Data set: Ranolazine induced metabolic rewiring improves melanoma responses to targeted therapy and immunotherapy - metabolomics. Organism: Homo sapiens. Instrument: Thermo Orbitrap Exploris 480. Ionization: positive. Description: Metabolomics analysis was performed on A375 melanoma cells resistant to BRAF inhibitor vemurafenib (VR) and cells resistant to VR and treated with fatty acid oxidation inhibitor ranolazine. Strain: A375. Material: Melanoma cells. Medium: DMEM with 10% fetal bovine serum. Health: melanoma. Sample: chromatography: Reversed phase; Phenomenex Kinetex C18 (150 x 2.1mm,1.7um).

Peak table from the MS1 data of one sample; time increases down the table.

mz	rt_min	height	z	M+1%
224.988	1.99	6.2e4	-	-
703.573	1.99	5.3e4	-	-
269.102	2.00	4.1e5	1	27
118.528	2.00	2.9e5	-	-
112.528	2.00	2.6e5	-	-
397.126	2.00	2.2e5	-	-
392.288	2.00	1.8e5	-	-
756.552	2.00	1.3e5	1	53
255.159	2.00	1.2e5	-	-
163.991	2.00	1.1e5	-	-
131.974	2.00	1.1e5	-	-
329.270	2.00	1.1e5	-	-
776.560	2.00	9.9e4	-	-
795.574	2.00	9.6e4	1	59
87.512	2.00	8.1e4	-	-
432.764	2.00	8.1e4	-	-
180.990	2.00	6.7e4	-	-
374.217	2.00	6.3e4	-	-
702.508	2.00	6.2e4	-	-
227.200	2.00	6.1e4	-	-
790.537	2.00	5.7e4	-	-
621.304	2.00	5.3e4	-	-
110.522	2.00	7.6e5	-	-
375.144	2.00	3.2e5	-	-
90.008	2.00	2.2e5	-	-
392.170	2.00	2.2e5	-	-
400.748	2.00	1.6e5	-	-
116.524	2.00	1.4e5	-	-
167.999	2.00	1.2e5	-	-
149.988	2.00	1.1e5	-	-
315.178	2.00	1.0e5	-	-
774.544	2.00	8.2e4	-	-
257.175	2.00	7.9e4	-	-
311.222	2.00	7.6e4	-	-
760.540	2.00	7.4e4	-	-
199.133	2.00	6.9e4	-	-
283.190	2.00	6.1e4	-	-
110.520	2.01	2.5e5	-	-
586.827	2.01	2.1e5	-	-
296.258	2.01	1.1e5	-	-
239.164	2.01	1.1e5	-	-
186.131	2.01	2.5e5	-	-
288.290	2.01	2.0e5	-	-
630.400	2.01	1.1e5	-	-
298.274	2.02	8.2e5	1	25
387.110	2.02	6.2e5	-	-
676.547	2.02	3.4e5	-	-
385.111	2.02	3.2e5	-	-
228.551	2.02	3.2e5	-	-
247.167	2.02	2.2e5	-	-
500.077	2.02	1.6e5	-	-
355.118	2.02	1.0e6	1	27
69.033	2.02	9.7e5	-	-
656.416	2.02	9.7e5	1	50
464.207	2.02	9.6e5	-	-
701.560	2.02	9.1e5	1	53
207.038	2.02	8.0e5	-	-
357.134	2.02	7.5e5	-	-
145.050	2.02	7.3e5	-	-
188.092	2.02	6.3e5	-	-
743.253	2.02	5.9e5	2	114
416.207	2.02	5.3e5	-	-
718.575	2.02	5.3e5	-	-
107.048	2.02	4.7e5	-	-
130.058	2.02	4.5e5	-	-
441.202	2.02	4.4e5	-	-
420.202	2.02	4.1e5	-	-
446.217	2.02	3.6e5	-	-
82.695	2.02	3.1e5	-	-
145.065	2.02	3.1e5	-	-
105.034	2.02	3.1e5	-	-
110.071	2.02	3.1e5	-	-
432.202	2.02	2.8e5	-	-
454.071	2.02	2.8e5	-	-
427.187	2.02	2.8e5	-	-
233.081	2.02	2.7e5	-	-
280.263	2.02	2.7e5	-	-
339.123	2.02	2.6e5	-	-
783.357	2.02	2.1e5	-	-
733.558	2.02	2.0e5	-	-
90.038	2.02	1.9e5	-	-
258.206	2.02	1.8e5	-	-
175.075	2.02	1.7e5	-	-
717.591	2.02	1.5e5	-	-
779.909	2.02	1.5e5	-	-
776.607	2.02	1.3e5	-	-
704.523	2.02	9.8e5	-	-
89.788	2.02	8.7e5	-	-
390.191	2.02	8.5e5	-	-
94.044	2.02	8.1e5	-	-
418.186	2.02	8.0e5	1	40
127.039	2.02	7.8e5	-	-
81.703	2.02	7.6e5	-	-
83.049	2.02	6.7e5	-	-
923.321	2.02	6.4e5	2	104
105.033	2.02	6.2e5	-	-
564.182	2.02	6.0e5	2	72
720.554	2.02	5.5e5	1	50
768.591	2.02	4.7e5	1	34
249.064	2.02	4.7e5	2	25
836.617	2.02	4.6e5	-	-
443.217	2.02	4.4e5	-	-
217.086	2.02	4.4e5	-	-
417.202	2.02	4.1e5	-	-
731.542	2.02	3.2e5	-	-
97.029	2.02	3.1e5	-	-
771.210	2.02	2.9e5	-	-
82.751	2.02	2.9e5	-	-
219.102	2.02	2.8e5	-	-
333.589	2.02	2.7e5	-	-
812.213	2.02	2.6e5	-	-
804.554	2.02	2.4e5	-	-
174.530	2.02	2.4e5	-	-
945.470	2.02	2.3e5	2	90
716.559	2.02	2.2e5	-	-
743.542	2.02	2.2e5	-	-
94.044	2.02	1.9e5	-	-
473.228	2.02	1.9e5	-	-
94.295	2.02	1.8e5	-	-
101.060	2.02	1.5e5	-	-
99.044	2.02	1.5e5	-	-
227.407	2.03	9.9e5	-	-
785.589	2.03	8.4e5	-	-
214.180	2.03	7.4e5	-	-
731.607	2.03	6.9e5	1	30
765.898	2.03	6.9e5	2	115
744.591	2.03	5.8e5	1	47
82.253	2.03	5.3e5	-	-
794.606	2.03	4.6e5	1	75
85.029	2.03	4.2e5	-	-
419.181	2.03	3.9e5	-	-
87.044	2.03	3.6e5	-	-
181.101	2.03	3.2e5	-	-
422.157	2.03	2.9e5	-	-
495.098	2.03	2.9e5	-	-
458.254	2.03	2.9e5	-	-
89.787	2.03	2.8e5	-	-
770.606	2.03	2.8e5	-	-
754.539	2.03	2.7e5	-	-
778.905	2.03	2.3e5	2	117
432.238	2.03	2.2e5	-	-
958.478	2.03	2.1e5	-	-
95.283	2.03	2.0e5	-	-
399.111	2.03	1.8e5	-	-
580.361	2.03	1.7e5	-	-
385.611	2.03	1.5e5	-	-
807.187	2.03	1.5e5	-	-
434.181	2.03	1.4e5	-	-
203.081	2.03	1.4e5	-	-
225.149	2.03	1.3e5	-	-
749.531	2.03	1.2e5	-	-
678.507	2.03	4.4e5	-	-
174.128	2.03	3.4e5	-	-
840.466	2.03	2.7e5	-	-
732.590	2.03	2.1e5	-	-
269.211	2.03	1.9e5	-	-
728.523	2.03	1.7e5	-	-
84.045	2.03	1.6e5	-	-
798.601	2.03	1.5e5	-	-
752.890	2.03	1.4e5	2	135
209.154	2.03	1.3e5	-	-
286.274	2.04	5.5e5	-	-
522.356	2.04	5.2e5	1	43
644.416	2.04	5.0e5	-	-
236.556	2.04	4.0e5	-	-
387.610	2.04	3.3e5	-	-
567.179	2.04	3.2e5	-	-
213.142	2.04	2.6e5	-	-
195.043	2.04	2.5e5	-	-
778.538	2.04	2.4e5	-	-
226.553	2.04	2.2e5	-	-
242.011	2.04	2.1e5	-	-
757.252	2.04	2.0e5	-	-
68.993	2.04	2.0e5	-	-
268.264	2.04	2.0e5	-	-
813.620	2.04	1.9e5	-	-
213.076	2.04	1.2e5	-	-
774.601	2.04	8.1e5	-	-
657.252	2.04	8.1e5	1	38
675.544	2.04	7.3e5	-	-
806.570	2.04	6.1e5	1	61
759.573	2.04	5.9e5	-	-
780.554	2.04	5.6e5	1	62
399.103	2.04	5.5e5	-	-
333.088	2.04	4.9e5	-	-
792.554	2.04	3.9e5	-	-
763.594	2.04	3.6e5	-	-
397.324	2.04	2.7e5	-	-
268.577	2.04	1.8e5	-	-
800.617	2.04	1.8e5	-	-
587.329	2.04	1.7e5	-	-
313.237	2.05	8.6e5	1	15
711.372	2.05	7.9e5	1	56
294.155	2.05	5.3e5	-	-
157.050	2.05	5.0e5	-	-
459.074	2.05	3.3e5	-	-
676.442	2.05	2.8e5	-	-
144.138	2.05	2.2e5	-	-
679.511	2.05	1.7e5	-	-
297.242	2.05	1.7e5	-	-
155.974	2.05	1.5e5	-	-
795.574	2.05	1.4e5	-	-
599.835	2.05	1.4e5	-	-
144.102	2.05	1.2e5	-	-
169.122	2.05	1.1e5	-	-
269.175	2.05	7.5e4	-	-
482.324	2.05	5.4e5	1	29
732.555	2.05	3.6e5	-	-
392.288	2.05	3.0e5	-	-
716.523	2.05	1.9e5	-	-
195.138	2.05	1.6e5	-	-
213.600	2.05	1.6e5	-	-
742.575	2.05	1.6e5	-	-
100.510	2.05	1.4e5	-	-
755.542	2.05	1.2e5	-	-
141.091	2.05	1.1e5	-	-
102.092	2.05	8.6e4	-	-
157.013	2.05	7.1e4	-	-
84.510	2.06	7.5e5	-	-
318.300	2.06	5.9e5	-	-
773.589	2.06	5.4e5	-	-
811.604	2.06	5.2e5	-	-
524.371	2.06	3.3e5	-	-
792.590	2.06	2.1e5	-	-
342.278	2.06	1.8e5	-	-
748.528	2.06	1.8e5	-	-
692.559	2.06	1.5e5	-	-
81.619	2.06	1.3e5	-	-
167.999	2.06	1.3e5	-	-
821.626	2.06	8.4e4	-	-
225.196	2.06	2.7e5	-	-
199.169	2.06	1.3e5	-	-
91.505	2.06	1.2e5	-	-
271.190	2.06	1.1e5	-	-
801.620	2.06	9.0e4	-	-
84.733	2.06	6.8e4	-	-
175.131	2.06	5.6e4	-	-
149.023	2.07	3.2e5	-	-
742.539	2.07	2.9e5	-	-
650.440	2.07	8.3e4	-	-
194.115	2.07	6.4e4	-	-
730.539	2.07	7.3e5	-	-
302.305	2.07	6.1e5	1	19
434.340	2.07	5.0e5	-	-
705.526	2.07	4.1e5	-	-
420.764	2.07	3.9e5	-	-
812.617	2.07	3.6e5	-	-
130.522	2.07	3.5e5	-	-
724.528	2.07	3.5e5	-	-
84.621	2.07	3.4e5	-	-
775.605	2.07	3.3e5	-	-
87.401	2.07	2.8e5	-	-
90.008	2.07	2.5e5	-	-
99.512	2.07	2.3e5	-	-
719.579	2.07	2.2e5	-	-
794.570	2.07	2.2e5	-	-
415.261	2.07	2.1e5	-	-
374.160	2.07	2.0e5	-	-
136.022	2.07	1.6e5	-	-
132.102	2.07	1.4e5	-	-
528.309	2.07	1.4e5	-	-
223.096	2.07	1.4e5	-	-
199.180	2.07	1.3e5	-	-
152.995	2.07	1.1e5	-	-
126.972	2.07	9.4e4	-	-
351.283	2.07	9.3e4	-	-
760.631	2.07	8.3e4	-	-
273.097	2.07	7.9e4	-	-
183.988	2.07	7.8e4	-	-
799.604	2.07	7.6e4	-	-
413.266	2.07	6.2e4	-	-
407.756	2.07	1.0e6	2	42
110.522	2.07	8.9e5	-	-
391.284	2.07	8.8e5	-	-
109.023	2.07	6.5e5	-	-
369.352	2.07	6.0e5	-	-
751.547	2.07	4.3e5	-	-
69.070	2.07	3.8e5	-	-
170.096	2.07	2.6e5	-	-
261.110	2.07	2.4e5	-	-
111.522	2.07	2.2e5	-	-
258.279	2.07	2.0e5	-	-
346.165	2.07	1.7e5	-	-
163.075	2.07	1.7e5	-	-
210.185	2.07	1.4e5	-	-
494.361	2.07	1.3e5	-	-
288.290	2.07	1.2e5	-	-
239.128	2.07	1.2e5	-	-
705.591	2.07	9.0e4	-	-
838.630	2.07	9.0e4	-	-
187.126	2.07	7.9e4	-	-
480.345	2.07	7.1e4	-	-
378.243	2.07	5.3e4	-	-
130.533	2.08	4.6e5	-	-
109.522	2.08	2.4e5	-	-
272.222	2.08	1.3e5	-	-
329.139	2.08	1.0e5	-	-
525.374	2.08	1.0e5	-	-
131.974	2.08	8.7e4	-	-
413.253	2.08	7.0e4	-	-
500.379	2.08	6.6e4	-	-
173.117	2.08	4.7e4	-	-
250.178	2.08	8.7e5	1	18
211.169	2.08	2.9e5	-	-
193.159	2.08	2.7e5	-	-
524.335	2.08	2.4e5	-	-
99.014	2.08	1.9e5	-	-
175.148	2.08	1.4e5	-	-
760.550	2.08	1.4e5	-	-
801.055	2.08	7.5e4	-	-
160.116	2.08	7.4e4	-	-
493.377	2.08	6.9e4	-	-
750.544	2.09	7.7e5	-	-
404.170	2.09	2.8e5	-	-
837.620	2.09	2.4e5	-	-
103.087	2.09	2.1e5	-	-
387.144	2.09	1.2e5	-	-
117.066	2.09	1.1e5	-	-
419.756	2.09	8.3e4	-	-
706.530	2.09	8.3e4	-	-
503.296	2.09	5.2e4	-	-
130.086	2.09	4.5e4	-	-
167.143	2.09	4.4e4	-	-
191.164	2.09	4.1e5	-	-
112.528	2.09	3.3e5	-	-
115.050	2.09	3.0e5	-	-
101.035	2.09	2.6e5	-	-
87.055	2.09	1.5e5	-	-
255.159	2.09	1.3e5	-	-
141.066	2.09	8.5e4	-	-
86.060	2.09	8.2e4	-	-
128.082	2.09	7.8e4	-	-
131.082	2.09	7.1e4	-	-
329.772	2.09	6.7e4	-	-
311.222	2.09	5.9e4	-	-
544.340	2.09	4.4e4	-	-
223.064	2.10	8.3e5	-	-
224.063	2.10	1.4e5	-	-
788.547	2.10	1.0e5	-	-
771.577	2.10	9.8e4	2	68
413.756	2.10	8.1e4	-	-
325.199	2.10	6.6e4	-	-
379.725	2.10	6.5e4	-	-
658.432	2.10	6.5e4	-	-
703.570	2.10	5.9e4	-	-
833.588	2.10	5.7e4	-	-
173.154	2.10	5.4e4	-	-
272.258	2.10	8.3e5	1	20
118.528	2.10	3.2e5	-	-
525.338	2.10	8.2e4	-	-
423.142	2.10	7.0e4	-	-
279.232	2.10	6.1e4	-	-
133.079	2.10	5.9e4	-	-
418.186	2.11	4.0e5	1	32
401.160	2.11	1.1e5	-	-
800.552	2.11	9.8e4	-	-
406.748	2.11	8.4e4	-	-
170.118	2.11	7.7e4	-	-
157.122	2.11	6.1e4	-	-
313.237	2.11	6.8e5	1	19
279.093	2.11	4.6e5	1	18
213.600	2.11	2.3e5	-	-
385.167	2.11	2.0e5	-	-
725.532	2.11	1.5e5	-	-
177.164	2.11	1.5e5	-	-
195.174	2.11	1.1e5	-	-
367.336	2.11	1.0e5	-	-
357.301	2.11	1.0e5	-	-
116.071	2.11	1.0e5	-	-
738.543	2.11	9.8e4	-	-
277.216	2.11	9.4e4	-	-
183.022	2.11	8.2e4	-	-
270.316	2.11	7.5e4	-	-
149.988	2.11	7.4e4	-	-
738.507	2.11	7.1e4	-	-
342.780	2.11	6.9e4	-	-
348.274	2.11	6.5e4	-	-
491.361	2.11	6.3e4	-	-
129.102	2.11	5.4e4	-	-
174.953	2.11	5.4e4	-	-
822.601	2.11	5.2e4	-	-
768.554	2.11	8.9e5	-	-
87.092	2.11	7.4e5	-	-
101.071	2.11	5.8e5	-	-
99.055	2.11	5.8e5	-	-
111.092	2.11	5.4e5	-	-
126.103	2.11	5.4e5	-	-
153.113	2.11	2.8e5	-	-
95.061	2.11	1.8e5	-	-
370.355	2.11	1.5e5	-	-
111.522	2.11	1.3e5	-	-
181.122	2.11	8.1e4	-	-
385.347	2.11	6.8e4	-	-
151.075	2.11	6.0e4	-	-
185.154	2.11	5.9e4	-	-
139.112	2.11	5.3e4	-	-
743.578	2.11	5.1e4	-	-
814.624	2.11	5.0e4	-	-
185.117	2.11	4.9e4	-	-
128.118	2.12	6.1e5	-	-
